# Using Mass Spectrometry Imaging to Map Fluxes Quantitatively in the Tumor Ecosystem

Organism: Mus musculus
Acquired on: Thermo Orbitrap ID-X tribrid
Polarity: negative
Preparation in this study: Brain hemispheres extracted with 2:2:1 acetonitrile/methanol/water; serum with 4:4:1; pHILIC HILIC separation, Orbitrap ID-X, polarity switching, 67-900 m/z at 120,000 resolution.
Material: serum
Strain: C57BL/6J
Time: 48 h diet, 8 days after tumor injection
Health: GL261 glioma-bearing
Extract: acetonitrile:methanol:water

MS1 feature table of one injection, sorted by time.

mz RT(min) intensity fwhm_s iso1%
154.062 5.92 2.3e4 11 -
201.073 5.92 2.2e4 15 -
218.043 5.92 2.2e4 13 -
220.050 5.92 2.0e4 11 -
218.045 5.92 1.9e4 11 -
166.062 5.92 1.8e4 13 -
103.031 5.92 1.7e4 13 -
220.052 5.92 1.4e4 11 -
562.221 5.92 1.4e4 11 51
559.210 5.92 1.3e4 11 -
215.033 5.92 1.3e4 11 -
219.046 5.92 1.3e4 13 -
245.097 5.92 1.2e4 11 -
370.116 5.92 1.1e4 11 -
372.130 5.92 1.0e4 13 -
174.958 5.92 1.0e4 21 -
231.082 5.92 1.0e4 15 -
215.035 5.92 1.0e4 11 -
219.048 5.92 1.0e4 9 -
364.137 5.92 9.5e3 11 -
216.036 5.92 8.9e3 13 -
375.141 5.92 8.8e3 15 -
191.020 5.92 8.6e3 28 -
561.218 5.92 8.5e3 11 -
217.039 5.92 8.3e3 13 -
245.100 5.92 8.2e3 11 -
286.060 5.92 8.1e3 11 -
564.227 5.92 8.1e3 11 -
560.214 5.92 7.9e3 11 -
457.124 5.92 7.9e3 9 -
197.040 5.92 7.3e3 23 -
100.031 5.92 6.6e3 15 -
247.068 5.92 6.5e3 21 -
217.042 5.92 6.4e3 6 -
363.133 5.92 6.4e3 11 -
220.040 5.92 6.3e3 11 -
231.084 5.92 6.2e3 11 -
381.151 5.92 6.0e3 13 -
369.113 5.92 5.7e3 21 -
222.047 5.92 5.6e3 15 -
187.080 5.92 5.5e3 11 -
245.064 5.92 5.4e3 15 -
220.042 5.92 4.6e3 31 -
267.061 5.92 4.5e3 9 -
116.929 5.92 4.5e3 34 -
557.204 5.92 4.3e3 9 -
132.869 5.92 4.1e3 61 -
149.060 5.92 3.9e3 11 -
80.975 5.92 3.2e3 23 -
94.039 5.92 2.9e3 17 -
146.045 5.96 3.9e4 15 -
148.052 5.96 2.7e4 13 -
115.031 5.96 2.4e4 13 -
378.151 5.96 2.2e4 17 -
73.021 5.96 1.8e4 13 -
181.065 5.96 1.7e4 13 -
372.123 5.96 1.3e4 11 -
114.028 5.96 1.2e4 13 -
166.064 5.96 9.9e3 13 -
152.047 5.96 6.7e3 25 -
131.046 5.96 6.4e3 15 -
197.042 5.96 4.0e3 19 -
88.012 5.96 3.1e3 11 -
89.016 5.96 2.9e3 17 -
301.125 5.99 5.3e4 8 -
182.068 5.99 4.1e4 6 -
303.132 5.99 3.6e4 10 -
298.115 5.99 2.4e4 10 -
302.128 5.99 2.1e4 10 -
118.053 5.99 1.9e4 8 -
300.121 5.99 1.9e4 8 -
305.074 5.99 1.7e4 19 -
299.118 5.99 1.3e4 10 -
74.025 5.99 1.2e4 13 -
161.047 5.99 1.2e4 33 -
297.973 5.99 1.2e4 19 -
102.029 5.99 9.9e3 15 -
124.001 5.99 9.3e3 16 -
147.031 5.99 8.5e3 27 -
265.048 5.99 7.6e3 6 -
191.022 5.99 6.6e3 28 -
81.962 5.99 5.1e3 10 -
74.991 5.99 4.3e3 23 -
131.036 5.99 4.3e3 44 -
144.040 5.99 4.0e3 8 -
152.048 5.99 3.5e3 23 -
246.068 5.99 3.5e3 15 -
332.073 5.99 3.4e3 14 -
286.978 5.99 3.3e3 14 -
307.082 6.03 5.8e4 21 -
309.088 6.03 4.7e4 19 -
79.958 6.03 4.3e4 16 -
304.071 6.03 3.0e4 19 32
124.016 6.03 1.1e4 8 -
281.251 6.03 1.0e4 31 -
346.057 6.03 9.1e3 15 -
312.121 6.03 8.9e3 12 -
335.096 6.03 6.5e3 14 -
311.117 6.03 5.6e3 12 -
249.014 6.03 5.5e3 10 -
